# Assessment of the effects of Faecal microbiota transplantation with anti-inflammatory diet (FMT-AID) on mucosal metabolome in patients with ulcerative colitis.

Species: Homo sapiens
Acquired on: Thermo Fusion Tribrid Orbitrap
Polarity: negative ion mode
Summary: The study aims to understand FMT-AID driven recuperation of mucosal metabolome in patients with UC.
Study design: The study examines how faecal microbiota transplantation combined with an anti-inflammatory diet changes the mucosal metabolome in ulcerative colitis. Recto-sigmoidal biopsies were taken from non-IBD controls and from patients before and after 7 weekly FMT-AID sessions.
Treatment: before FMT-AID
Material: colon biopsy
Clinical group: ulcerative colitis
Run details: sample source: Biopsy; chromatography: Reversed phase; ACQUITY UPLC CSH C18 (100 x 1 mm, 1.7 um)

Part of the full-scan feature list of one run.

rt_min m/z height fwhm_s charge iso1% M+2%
0.14 88.0402 6.0e3 7 - - -
0.17 159.8867 1.0e4 9 - - -
0.17 155.0713 5.9e3 23 - - -
0.20 328.9039 3.1e4 25 - - -
0.20 138.8600 9.8e3 7 - - -
0.23 89.0258 1.1e4 28 - - -
0.23 150.9344 8.9e3 21 - - -
0.23 138.0276 4.8e3 14 - - -
0.26 174.9263 1.7e4 20 - - -
0.26 130.9364 1.1e4 18 - - -
0.26 116.9306 9.8e3 20 - - -
0.26 287.9055 8.0e3 21 - - -
0.26 320.8645 7.5e3 12 - - -
0.26 171.9317 7.4e3 16 - - -
0.26 108.9355 7.3e3 18 - - -
0.26 216.8537 6.8e3 16 - - -
0.29 91.0129 5.0e4 14 - - -
0.29 99.9256 4.5e4 25 - - -
0.29 163.8973 3.4e4 18 - - -
0.29 325.9012 1.7e4 18 - - -
0.29 267.8481 1.2e4 21 - - -
0.29 165.8943 1.0e4 14 - - -
0.29 152.9253 9.1e3 14 - - -
0.29 182.9000 8.5e3 23 - - -
0.29 157.9312 8.0e3 20 - - -
0.29 195.0663 6.5e3 18 - - -
0.29 218.9635 6.1e3 11 - - -
0.29 283.9294 5.5e3 16 - - -
0.29 325.9067 5.2e3 12 - - -
0.29 84.9905 5.0e3 18 - - -
0.29 171.9469 4.8e3 12 - - -
0.32 119.9074 2.1e4 18 - - -
0.32 116.9309 1.4e4 16 - - -
0.32 209.9354 1.3e4 20 - - -
0.32 427.8587 8.7e3 27 - - -
0.32 147.9468 8.4e3 14 - - -
0.32 235.9330 7.8e3 7 - - -
0.32 193.9322 6.9e3 14 - - -
0.32 169.0869 6.8e3 12 - - -
0.32 161.9256 5.9e3 14 - - -
0.32 343.8673 5.6e3 11 - - -
0.35 260.9164 5.5e4 25 - - -
0.35 322.8869 2.9e4 25 - - -
0.35 102.9334 2.9e4 14 - - -
0.35 324.8590 1.2e4 18 - - -
0.35 116.9264 1.2e4 9 - - -
0.35 136.8944 9.8e3 12 - - -
0.35 297.9007 9.6e3 23 - - -
0.35 458.8619 8.8e3 20 - - -
0.35 445.8315 8.0e3 11 - - -
0.35 130.0872 7.0e3 20 - - -
0.35 505.8362 5.9e3 20 - - -
0.35 486.7886 5.1e3 16 - - -
0.38 353.8961 5.9e4 23 - - -
0.38 184.9159 5.4e4 27 - - -
0.38 420.8413 3.0e4 20 - - -
0.38 289.8856 2.2e4 27 - - -
0.38 348.8593 1.8e4 21 - - -
0.38 377.8439 1.5e4 20 - - -
0.38 324.8824 1.4e4 21 - - -
0.38 403.8787 1.3e4 20 - - -
0.38 218.8538 1.2e4 20 - - -
0.38 337.8885 1.0e4 25 - - -
0.38 357.8729 9.4e3 21 - - -
0.38 116.9315 8.5e3 12 - - -
0.38 301.9184 7.9e3 16 - - -
0.38 392.8696 7.7e3 20 - - -
0.38 406.8132 7.6e3 9 - - -
0.38 482.8116 7.1e3 14 - - -
0.38 100.9258 7.1e3 14 - - -
0.38 146.9340 6.2e3 12 - - -
0.38 235.9657 6.0e3 11 - - -
0.38 121.9045 5.9e3 14 - - -
0.38 150.9163 5.3e3 14 - - -
0.41 352.8538 8.4e4 20 - - -
0.41 118.9267 4.9e4 21 - - -
0.41 309.8566 4.6e4 20 - - -
0.41 307.8907 4.3e4 23 - - -
0.41 356.8307 3.9e4 18 - - -
0.41 424.8183 2.6e4 20 - - -
0.41 311.8335 2.5e4 18 - - -
0.41 291.8651 2.3e4 21 - - -
0.41 311.8520 1.6e4 20 - - -
0.41 143.9353 1.6e4 23 - - -
0.41 240.9029 1.6e4 20 - - -
0.41 421.8837 1.5e4 20 - - -
0.41 160.9354 1.3e4 12 - - -
0.41 173.5398 1.2e4 11 - - -
0.41 492.8056 1.0e4 16 - - -
0.41 385.8676 1.0e4 20 - - -
0.41 343.9062 9.7e3 20 - - -
0.41 278.8534 9.3e3 16 - - -
0.41 194.9058 8.9e3 23 - - -
0.41 213.8877 8.6e3 18 - - -
0.41 387.8339 8.4e3 16 - - -
0.41 259.9096 8.0e3 16 - - -
0.41 286.9125 7.8e3 16 - - -
0.41 224.9214 7.1e3 18 - - -
0.41 307.8961 6.6e3 16 - - -
0.41 174.8871 6.0e3 16 - - -
